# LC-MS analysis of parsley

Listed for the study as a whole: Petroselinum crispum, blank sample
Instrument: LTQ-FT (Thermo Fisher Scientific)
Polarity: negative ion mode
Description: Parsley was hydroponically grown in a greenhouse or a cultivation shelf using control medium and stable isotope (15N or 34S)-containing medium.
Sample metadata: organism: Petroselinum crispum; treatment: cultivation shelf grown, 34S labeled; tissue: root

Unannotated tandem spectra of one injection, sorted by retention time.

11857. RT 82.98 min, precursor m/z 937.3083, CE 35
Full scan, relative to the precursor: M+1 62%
817.160:999 625.187:539 503.314:438 313.220:103 799.277:85 773.344:55 505.152:51 475.144:48 745.253:31 581.221:26 652.982:26 433.238:24 461.363:22 553.193:22

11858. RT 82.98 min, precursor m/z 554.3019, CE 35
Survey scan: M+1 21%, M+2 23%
504.253:999 420.329:175 478.345:148 539.300:67 465.115:58 422.367:54 537.259:51 474.144:25 536.643:20

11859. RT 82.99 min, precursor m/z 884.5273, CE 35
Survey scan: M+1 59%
768.464:999 465.301:718 329.179:650 624.387:623 801.372:505 817.314:487 750.513:401 866.189:342 754.386:340 866.814:326 745.382:309 610.500:308 677.480:275 840.166:271

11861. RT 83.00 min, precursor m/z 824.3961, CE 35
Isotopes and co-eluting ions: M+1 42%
308.053:999 806.392:168 807.504:127 272.246:106 515.434:87 254.170:87 533.619:71 290.053:63 762.469:62 780.657:61 788.596:45 551.355:40 672.466:36 779.638:35

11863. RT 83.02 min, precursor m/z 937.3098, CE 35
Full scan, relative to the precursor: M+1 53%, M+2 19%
818.258:999 817.161:608 503.259:570 626.258:483 625.222:482 504.206:411 800.340:116 313.218:93 746.309:74 799.340:70 505.175:62 433.266:56 773.562:53 774.356:53

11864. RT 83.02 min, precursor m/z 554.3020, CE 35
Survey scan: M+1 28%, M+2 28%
504.241:999 494.221:591 342.418:585 387.342:417 536.489:410 393.422:229 506.493:152 517.445:114 540.413:52

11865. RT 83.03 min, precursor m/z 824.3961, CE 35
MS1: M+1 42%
308.058:999 309.086:705 807.673:453 808.325:442 782.455:364 533.672:279 779.776:270 790.451:201 504.413:189 811.962:180 310.230:174 535.843:173 376.328:160 746.600:151

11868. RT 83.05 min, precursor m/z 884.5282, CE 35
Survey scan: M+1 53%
660.480:999 465.279:726 330.288:666 607.495:437 721.581:398 628.457:286 825.643:278 851.934:274 664.601:265 618.178:207 366.991:192 627.719:181 391.378:174 816.379:149

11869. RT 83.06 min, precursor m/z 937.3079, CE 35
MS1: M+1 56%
817.139:999 818.174:879 503.227:669 625.204:626 626.318:349 504.231:252 800.297:206 799.332:185 313.200:134 475.115:88 773.204:82 505.213:68 745.265:63 553.155:39

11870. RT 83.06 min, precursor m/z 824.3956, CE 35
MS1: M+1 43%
308.159:999 309.137:465 807.405:277 790.552:197 512.205:173 779.319:163 490.333:149 566.204:143 291.009:142 789.126:140 808.561:111 672.423:111 556.739:108 539.365:104

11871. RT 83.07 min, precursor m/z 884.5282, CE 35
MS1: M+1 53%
551.542:999 724.462:746 330.081:710 329.137:654 795.870:627 819.899:520 453.102:455 765.854:404 365.347:389 841.795:287 787.950:269 799.250:226 627.909:220 867.550:206

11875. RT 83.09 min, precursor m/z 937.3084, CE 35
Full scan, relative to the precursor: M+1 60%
817.139:999 818.258:843 503.290:619 625.191:558 799.272:414 800.226:373 626.319:306 504.297:249 313.180:98 314.165:81 773.235:57 505.212:53 475.260:53 745.199:52

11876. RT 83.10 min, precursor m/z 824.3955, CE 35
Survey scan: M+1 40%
308.168:999 309.195:913 807.609:597 779.695:517 254.106:332 789.349:228 272.183:226 781.691:224 494.442:223 808.475:221 780.723:211 650.926:200 782.587:187 558.608:186

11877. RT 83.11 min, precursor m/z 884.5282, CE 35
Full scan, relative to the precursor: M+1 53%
722.948:999 863.866:882 841.258:873 336.409:840 867.429:669 845.199:470 857.646:408 691.935:393 393.282:336 625.873:336 787.476:314 473.412:277 831.531:270 343.107:185

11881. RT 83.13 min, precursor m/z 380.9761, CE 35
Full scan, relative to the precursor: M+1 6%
300.352:999 118.954:578 231.045:321 168.975:269 301.302:208 288.304:157 134.021:122 336.834:79 348.215:76 331.216:54 313.232:46 120.042:45 363.120:42 321.266:41

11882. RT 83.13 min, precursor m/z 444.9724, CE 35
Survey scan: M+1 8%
381.036:999

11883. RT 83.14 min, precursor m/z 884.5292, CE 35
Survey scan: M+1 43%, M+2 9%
755.619:999 761.227:448 811.808:442 627.695:391 389.167:357 709.368:295 759.347:256 841.489:237 839.340:216 419.227:204 504.428:171 543.344:163 340.258:153 255.300:145

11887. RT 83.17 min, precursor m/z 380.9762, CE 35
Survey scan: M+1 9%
300.175:999 118.988:360 169.045:347 231.022:338 361.144:151 301.131:151 120.047:143 339.345:109 273.974:97 288.276:94 362.973:81 134.082:74 336.336:74 201.113:45

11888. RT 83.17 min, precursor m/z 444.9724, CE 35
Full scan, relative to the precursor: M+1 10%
381.031:999

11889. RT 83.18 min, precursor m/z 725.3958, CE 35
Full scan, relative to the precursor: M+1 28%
679.209:999 553.284:64 431.244:48 504.341:43 223.241:40 571.514:37 469.274:35 633.391:34 377.168:34 279.283:32 703.289:29 664.058:27 535.199:26 675.556:25

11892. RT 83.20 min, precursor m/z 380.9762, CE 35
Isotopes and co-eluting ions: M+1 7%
300.372:999 118.962:474 230.967:470 169.035:330 301.306:316 380.980:210 363.181:190 289.200:155 205.201:155 120.119:136 331.284:99 344.773:65 175.200:63 342.855:57

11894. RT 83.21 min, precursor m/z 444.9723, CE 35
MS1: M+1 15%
381.004:999

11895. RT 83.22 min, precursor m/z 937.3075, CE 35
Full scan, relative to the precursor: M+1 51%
801.202:999 800.204:581 799.158:125 818.377:80 504.411:78 819.356:52 503.215:32 505.560:25 626.117:24 677.987:16 870.002:12 627.348:11 801.866:11 681.055:11

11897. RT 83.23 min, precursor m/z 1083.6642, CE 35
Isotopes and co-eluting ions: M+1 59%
1039.021:999 886.955:643 563.338:174

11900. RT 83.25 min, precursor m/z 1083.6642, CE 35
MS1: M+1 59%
1001.680:999 1040.418:690 504.382:519 1022.376:308 946.542:255 824.399:246 989.095:220 695.932:215 957.972:137 964.472:133 945.137:101 988.425:88

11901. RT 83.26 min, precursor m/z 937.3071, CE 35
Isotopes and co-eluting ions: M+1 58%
801.266:999 800.228:474 799.166:111 818.585:47 626.569:39 504.143:29 608.309:15 712.461:13 819.391:13 627.453:13 681.034:11

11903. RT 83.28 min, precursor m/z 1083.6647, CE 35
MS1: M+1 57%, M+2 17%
988.416:999 975.310:544 1061.417:512 853.085:484 658.392:367 1066.793:296 702.412:252 789.399:214 564.265:202 763.853:161 999.543:134 727.552:126 945.196:114 708.127:91

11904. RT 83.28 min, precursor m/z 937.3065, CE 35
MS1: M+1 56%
801.337:999 800.368:406 799.581:145 819.250:31 505.275:18 419.484:10 831.302:10

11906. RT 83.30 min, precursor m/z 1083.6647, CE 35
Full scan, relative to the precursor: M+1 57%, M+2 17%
988.290:999 945.289:511 1010.813:474 842.538:284 1038.112:276 445.291:237 1066.363:225 775.311:207 809.266:206 670.672:159 868.475:73

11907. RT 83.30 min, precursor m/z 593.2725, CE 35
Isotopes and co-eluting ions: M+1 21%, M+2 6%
315.183:999 241.128:418 277.282:387 222.937:224 333.272:110 413.396:110 269.280:81 547.248:68 299.244:45 501.059:37 472.462:34 505.381:31 352.350:24 549.687:23

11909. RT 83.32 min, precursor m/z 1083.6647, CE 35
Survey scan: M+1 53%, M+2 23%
1023.568:999 946.598:936 1039.225:654 751.741:622 851.474:513 945.418:461 771.472:461 918.490:405 988.356:349 1025.315:333 674.521:255 891.437:226 1024.304:224 963.617:201

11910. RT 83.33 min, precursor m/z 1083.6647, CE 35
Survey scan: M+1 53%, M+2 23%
1047.535:999 947.557:376 1066.546:360 684.713:340 988.447:211 555.896:144 920.857:116 1065.904:79 1052.645:70 1037.899:67 1042.936:61 808.426:42

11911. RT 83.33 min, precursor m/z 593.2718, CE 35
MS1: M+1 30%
315.166:999 240.964:390 299.169:292 277.287:261 223.130:260 333.072:132 575.423:76 557.182:66 504.444:63 487.233:51 549.262:48 283.975:38 431.365:33 521.430:33

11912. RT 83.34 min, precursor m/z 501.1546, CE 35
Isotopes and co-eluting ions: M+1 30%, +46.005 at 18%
381.114:999

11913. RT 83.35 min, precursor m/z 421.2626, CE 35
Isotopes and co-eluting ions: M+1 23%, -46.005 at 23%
357.422:999 403.447:351 339.283:296 325.322:186 375.136:134 356.797:126 341.378:123 367.393:116 373.108:99 189.146:66 313.384:60 323.315:57 335.235:51 393.418:46

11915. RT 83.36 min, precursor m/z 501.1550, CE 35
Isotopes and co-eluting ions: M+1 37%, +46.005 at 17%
381.105:999 217.072:12

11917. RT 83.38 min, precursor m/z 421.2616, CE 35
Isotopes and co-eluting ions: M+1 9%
357.324:999 339.289:323 374.930:273 403.240:257 325.273:230 341.347:190 343.185:76 377.385:67 257.216:60 329.371:55 351.077:55 394.038:40 411.909:40 263.270:39

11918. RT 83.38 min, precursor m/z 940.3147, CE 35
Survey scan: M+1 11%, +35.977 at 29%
802.326:999 800.259:311 801.056:259 801.721:206 776.359:83 487.154:76 665.472:74 489.501:57 908.568:44 880.254:37 724.319:35 608.358:35 923.550:35 660.390:34

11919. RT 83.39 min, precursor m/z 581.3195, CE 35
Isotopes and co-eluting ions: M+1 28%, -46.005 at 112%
563.218:999 504.370:294 393.126:226 252.107:218 537.149:192 433.201:118 553.745:118 285.227:99 523.499:96 283.311:93 465.700:90 521.379:90 183.158:86 453.368:83

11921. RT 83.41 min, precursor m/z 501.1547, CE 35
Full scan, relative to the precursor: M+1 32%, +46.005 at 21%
381.199:999

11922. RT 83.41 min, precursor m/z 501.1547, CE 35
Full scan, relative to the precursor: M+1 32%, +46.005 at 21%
381.128:999 382.113:440 305.324:29

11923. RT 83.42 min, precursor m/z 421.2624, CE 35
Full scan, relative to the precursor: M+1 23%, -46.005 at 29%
357.295:999 325.347:400 339.363:386 403.228:247 377.243:165 375.237:139 249.151:89 341.309:71 374.240:69 343.191:46 331.309:41 159.903:37 378.119:34 285.316:33

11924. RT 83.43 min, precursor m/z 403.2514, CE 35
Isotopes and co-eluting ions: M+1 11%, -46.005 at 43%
357.296:999 339.359:676 359.313:410 387.427:69 384.948:43 182.145:40 371.380:31 321.277:29 307.145:28 386.403:24 341.387:18 315.218:17 343.343:17 284.947:16

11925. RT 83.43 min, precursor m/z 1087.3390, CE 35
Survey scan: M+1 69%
619.268:999 949.251:937 774.173:591 757.166:502 565.135:477 775.587:394 637.094:386 655.368:334 991.372:255 445.200:255 485.160:226 313.357:208 745.750:188 990.665:162

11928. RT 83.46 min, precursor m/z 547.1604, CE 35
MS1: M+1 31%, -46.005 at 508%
529.401:999 503.192:651 484.287:393 445.540:376 501.389:356 469.127:340 473.131:339 516.269:262 265.092:255 342.909:178 506.849:162 487.579:150 189.124:130 387.663:119

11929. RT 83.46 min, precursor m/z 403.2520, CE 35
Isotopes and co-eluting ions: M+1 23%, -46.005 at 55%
357.203:999 339.279:944 359.272:467 385.476:382 387.234:135 374.393:37 208.940:36 367.014:29 393.249:28 351.387:25 247.148:25 292.951:24 263.320:23 362.403:21

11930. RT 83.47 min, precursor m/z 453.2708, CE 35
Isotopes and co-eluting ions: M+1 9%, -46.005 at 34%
407.345:999 435.049:78 381.285:12

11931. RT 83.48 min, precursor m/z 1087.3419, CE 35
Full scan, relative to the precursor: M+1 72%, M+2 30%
565.200:999 655.287:971 774.233:897 313.166:810 445.269:760 619.317:653 473.067:529 757.335:457 949.272:440 775.356:413 636.955:390 991.242:384 967.111:383 593.451:307

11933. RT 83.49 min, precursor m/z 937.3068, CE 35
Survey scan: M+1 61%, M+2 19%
799.313:999 798.658:37 487.281:34 867.793:32 679.455:17 817.282:14

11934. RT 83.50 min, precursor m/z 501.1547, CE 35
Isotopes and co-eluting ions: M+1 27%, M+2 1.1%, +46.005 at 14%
381.136:999 382.191:415

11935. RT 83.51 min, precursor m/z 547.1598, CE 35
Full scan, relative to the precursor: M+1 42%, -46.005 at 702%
529.445:999 503.355:747 484.300:416 493.407:348 441.212:328 471.348:297 522.389:259 531.305:240 439.931:239 511.363:229 409.298:217 401.458:211 283.077:206 501.560:175

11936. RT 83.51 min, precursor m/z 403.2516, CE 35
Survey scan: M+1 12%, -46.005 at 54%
357.187:999 339.294:724 359.221:353 385.265:186 387.367:68 383.153:60 323.330:39 374.990:34 345.014:33 190.849:31 131.088:30 367.353:28 276.211:24 285.271:23

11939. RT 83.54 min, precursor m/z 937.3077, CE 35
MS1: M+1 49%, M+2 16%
799.326:999 867.745:51 868.372:46 487.418:43 625.291:39 817.271:32 798.687:30 679.624:18 841.273:12 801.239:11 635.252:11

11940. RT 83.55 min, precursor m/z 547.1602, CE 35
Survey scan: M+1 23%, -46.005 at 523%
503.229:999 529.320:843 501.253:733 525.548:610 459.293:543 528.308:449 493.124:369 383.199:368 457.155:318 483.170:310 207.076:291 461.507:288 399.974:280 420.418:280

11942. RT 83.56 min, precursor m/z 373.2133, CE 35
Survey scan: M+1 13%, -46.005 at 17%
327.292:999 355.429:757 356.819:140 345.265:130 329.246:118 354.756:74 245.086:54 328.134:42 218.995:38 277.052:35 205.190:33 288.097:31 311.255:27 303.257:25

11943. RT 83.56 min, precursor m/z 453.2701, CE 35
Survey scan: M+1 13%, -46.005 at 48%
407.403:999 435.083:79

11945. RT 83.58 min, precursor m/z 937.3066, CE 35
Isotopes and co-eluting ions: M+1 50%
799.225:999 487.211:87 625.288:52 817.160:49 867.900:44 892.467:17 816.380:15 679.341:12 503.404:12 780.556:11 313.379:11 876.882:10

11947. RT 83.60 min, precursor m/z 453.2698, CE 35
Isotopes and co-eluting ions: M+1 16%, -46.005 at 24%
407.422:999 435.104:87 409.313:16 438.946:14

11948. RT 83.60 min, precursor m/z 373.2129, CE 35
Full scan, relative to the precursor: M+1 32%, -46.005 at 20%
327.264:999 355.276:398 329.114:101 356.170:74 279.279:59 301.192:48 304.761:33 357.186:32 303.341:29 203.037:26 337.163:25 267.106:23 150.892:23 345.231:22

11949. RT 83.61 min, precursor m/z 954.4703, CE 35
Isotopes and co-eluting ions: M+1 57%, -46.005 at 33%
308.180:999 910.560:663 645.555:627 866.456:470 712.420:429 935.994:360 663.331:349 892.540:339 936.632:288 760.647:280 885.037:235 816.358:218 809.649:199 627.493:179

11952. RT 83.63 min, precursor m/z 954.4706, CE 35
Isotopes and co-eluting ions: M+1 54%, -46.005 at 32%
712.329:999 308.275:693 910.435:641 694.301:384 936.201:246 843.837:177 601.672:175 663.430:162 866.653:143 786.409:136 361.276:135 645.534:129 726.027:128 900.927:126

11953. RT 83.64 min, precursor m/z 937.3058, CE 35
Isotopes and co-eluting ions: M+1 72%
800.216:999 892.303:140 877.950:127 919.789:123 920.731:107 786.890:99 799.150:84 487.896:63 855.865:63 923.108:57 906.533:49 474.953:47 902.864:45 818.061:40

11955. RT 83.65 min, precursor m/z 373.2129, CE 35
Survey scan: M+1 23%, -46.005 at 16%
327.245:999 355.281:414 329.328:77 356.977:37 346.063:34 354.171:29 356.230:21 261.221:18 270.956:17 191.172:16 236.277:15 312.191:13 144.175:12 273.993:11

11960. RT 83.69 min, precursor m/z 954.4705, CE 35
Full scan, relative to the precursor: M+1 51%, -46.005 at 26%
910.547:999 308.200:471 645.628:421 936.566:420 712.320:326 815.353:163 808.122:149 874.516:142 833.884:140 866.432:137 892.354:132 694.327:130 455.334:121 825.325:119

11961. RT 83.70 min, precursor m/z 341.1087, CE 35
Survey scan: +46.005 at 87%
323.300:999 179.109:712 297.041:265 325.276:254 113.000:110 189.242:103 143.004:98 160.923:88 257.270:55 227.233:54 208.114:47 324.278:46 243.263:46 297.748:43

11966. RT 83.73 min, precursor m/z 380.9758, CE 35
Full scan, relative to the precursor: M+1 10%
217.181:999 337.316:551 261.020:344 363.231:341 362.298:333 231.075:323 255.235:144 344.174:104 321.154:104 202.007:99 347.325:92 301.348:77 119.045:68 335.010:67

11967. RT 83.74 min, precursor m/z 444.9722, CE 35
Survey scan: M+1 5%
381.136:999 316.218:68 272.025:21 317.330:21 401.385:18 426.275:14

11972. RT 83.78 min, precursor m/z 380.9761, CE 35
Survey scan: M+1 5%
217.115:999 363.259:440 362.379:342 337.203:254 261.176:191 300.204:168 230.848:135 225.070:121 182.973:87 349.351:85 262.255:77 333.840:75 313.342:72 321.189:69

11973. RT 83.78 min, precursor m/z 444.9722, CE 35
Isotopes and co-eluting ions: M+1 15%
381.044:999 316.229:101 343.750:22 427.333:18 426.323:14 398.825:13 415.313:11

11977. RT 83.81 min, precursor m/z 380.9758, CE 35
363.334:999 321.251:716 217.178:709 337.137:687 362.372:634 334.865:561 293.147:380 230.994:374 119.022:279 361.067:239 307.744:221 304.294:220 199.005:207 189.124:183

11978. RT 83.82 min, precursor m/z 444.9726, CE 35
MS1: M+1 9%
381.131:999 316.229:43 401.259:28 316.918:27 397.405:14 344.345:13 426.023:10 427.338:10

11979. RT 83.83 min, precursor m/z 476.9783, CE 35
393.009:999 413.115:753 279.259:185 459.253:113 272.233:104 432.994:95 458.341:91 344.155:57 431.103:30 444.013:28 342.090:27 345.257:27 417.084:24 388.431:20

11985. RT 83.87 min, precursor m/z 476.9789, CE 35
393.017:999 413.148:400 279.308:246 344.025:70 433.010:62 461.377:52 458.192:44 272.227:35 444.062:34 316.258:30 448.336:30 388.087:26 431.305:22 459.169:17

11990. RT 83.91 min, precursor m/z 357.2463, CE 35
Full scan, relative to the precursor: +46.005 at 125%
339.332:999 323.348:130 341.219:89 257.194:49 285.109:45 229.159:37 313.323:31 269.223:31 271.217:26 342.318:24 273.065:23 243.038:23 299.209:21 340.307:21

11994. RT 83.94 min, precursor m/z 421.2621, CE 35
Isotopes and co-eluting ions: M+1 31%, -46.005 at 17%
357.407:999 325.239:630 375.128:219 403.423:214 377.344:96 321.353:83 157.082:66 353.166:56 283.354:46 254.880:40 324.055:28 407.417:28 276.159:24 227.242:23

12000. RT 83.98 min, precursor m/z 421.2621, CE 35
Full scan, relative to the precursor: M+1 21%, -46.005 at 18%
357.342:999 339.356:517 403.321:301 375.096:236 325.301:223 377.197:184 391.242:80 393.230:71 321.225:34 378.089:34 385.315:33 184.930:32 283.356:28 360.969:27

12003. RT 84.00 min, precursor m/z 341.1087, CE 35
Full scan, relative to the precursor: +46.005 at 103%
323.316:999 179.025:747 322.362:188 142.957:186 189.095:165 325.296:140 295.196:99 112.867:90 296.872:83 313.273:67 131.071:63 161.047:61 189.945:59 320.932:48

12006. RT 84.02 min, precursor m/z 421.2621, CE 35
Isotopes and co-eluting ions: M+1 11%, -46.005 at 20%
357.285:999 339.290:428 375.097:336 325.232:250 403.439:85 341.365:73 359.894:67 283.278:63 377.209:44 345.417:39 210.998:31 398.820:29 243.162:25 330.735:24

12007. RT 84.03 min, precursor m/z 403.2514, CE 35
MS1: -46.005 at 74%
385.367:999 339.359:876 357.136:857 323.353:461 359.283:398 387.382:241 291.128:200 285.071:97 211.178:90 309.299:70 394.246:58 219.028:48 152.979:45 335.032:37

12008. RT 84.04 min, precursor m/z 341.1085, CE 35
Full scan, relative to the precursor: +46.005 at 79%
323.093:999 179.011:576 325.283:252 189.127:176 113.008:157 297.089:140 142.991:120 119.012:102 160.919:90 296.371:51 313.302:51 298.063:48 134.942:46 257.215:43

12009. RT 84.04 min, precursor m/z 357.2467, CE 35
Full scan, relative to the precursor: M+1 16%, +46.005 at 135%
339.249:999 323.318:258 341.283:109 285.252:89 257.226:61 229.085:61 271.249:55 299.157:47 243.120:38 301.333:36 259.143:36 215.122:33 171.022:31 321.339:26

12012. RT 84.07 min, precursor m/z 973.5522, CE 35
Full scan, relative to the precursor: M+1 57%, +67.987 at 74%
937.513:999 642.615:771 703.055:595 630.332:543 740.231:522 453.456:449 856.409:438 959.479:350 927.454:320 734.131:302 835.473:297 725.464:287 955.580:249 808.804:239

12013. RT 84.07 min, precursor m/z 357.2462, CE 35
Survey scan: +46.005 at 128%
339.250:999 323.316:123 341.340:111 271.236:55 313.339:40 299.171:39 311.306:32 269.171:31 187.106:29 201.225:29 215.221:27 243.237:24 285.227:23 241.210:19

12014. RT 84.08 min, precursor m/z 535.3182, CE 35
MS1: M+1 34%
491.347:999 517.435:93 411.327:35 389.426:29 461.319:28 489.246:25 429.262:20 400.281:18 407.231:17 238.173:17 482.244:14 427.312:14 473.337:11

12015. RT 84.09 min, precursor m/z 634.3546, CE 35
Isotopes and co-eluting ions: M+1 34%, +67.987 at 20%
616.075:999 470.235:529 558.575:491 452.312:440 314.985:314 601.773:277 562.303:248 272.180:211 587.589:206 600.540:183 503.396:167 348.308:166 471.279:165 596.749:158

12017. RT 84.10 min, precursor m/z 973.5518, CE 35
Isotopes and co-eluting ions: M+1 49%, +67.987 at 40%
900.324:999 903.678:796 913.586:759 607.171:708 452.211:455 775.645:440 937.210:410 791.391:304 855.385:304 735.430:241 822.555:221 836.376:219 642.386:212 831.512:152

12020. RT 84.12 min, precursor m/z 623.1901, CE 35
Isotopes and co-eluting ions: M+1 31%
503.172:999 459.309:259 339.194:60 579.127:31 576.345:26 577.447:17

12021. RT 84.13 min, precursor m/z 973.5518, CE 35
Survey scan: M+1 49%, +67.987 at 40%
960.327:999 938.576:739 912.444:490 700.215:357 453.038:340 958.096:333 930.466:235 676.306:197 836.097:175 574.137:141 670.076:136 362.205:107 928.374:99 305.995:89

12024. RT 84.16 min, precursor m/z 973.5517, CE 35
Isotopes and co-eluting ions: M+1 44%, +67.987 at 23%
524.906:999 808.186:887 929.640:656 535.362:579 780.031:553 911.670:506 295.212:468 912.444:446 773.434:411 452.202:406 941.423:372 853.640:352 893.696:349 410.280:264

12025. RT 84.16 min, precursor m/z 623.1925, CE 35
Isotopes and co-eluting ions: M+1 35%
503.115:999 459.221:287 339.250:52 579.276:39 576.383:28

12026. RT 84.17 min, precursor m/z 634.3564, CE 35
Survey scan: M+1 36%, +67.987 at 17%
616.511:999 452.390:920 588.193:283 589.597:268 486.849:232 434.509:200 571.758:157 558.287:110 536.204:91 615.374:67 611.839:64 261.957:62 438.222:52 596.433:52
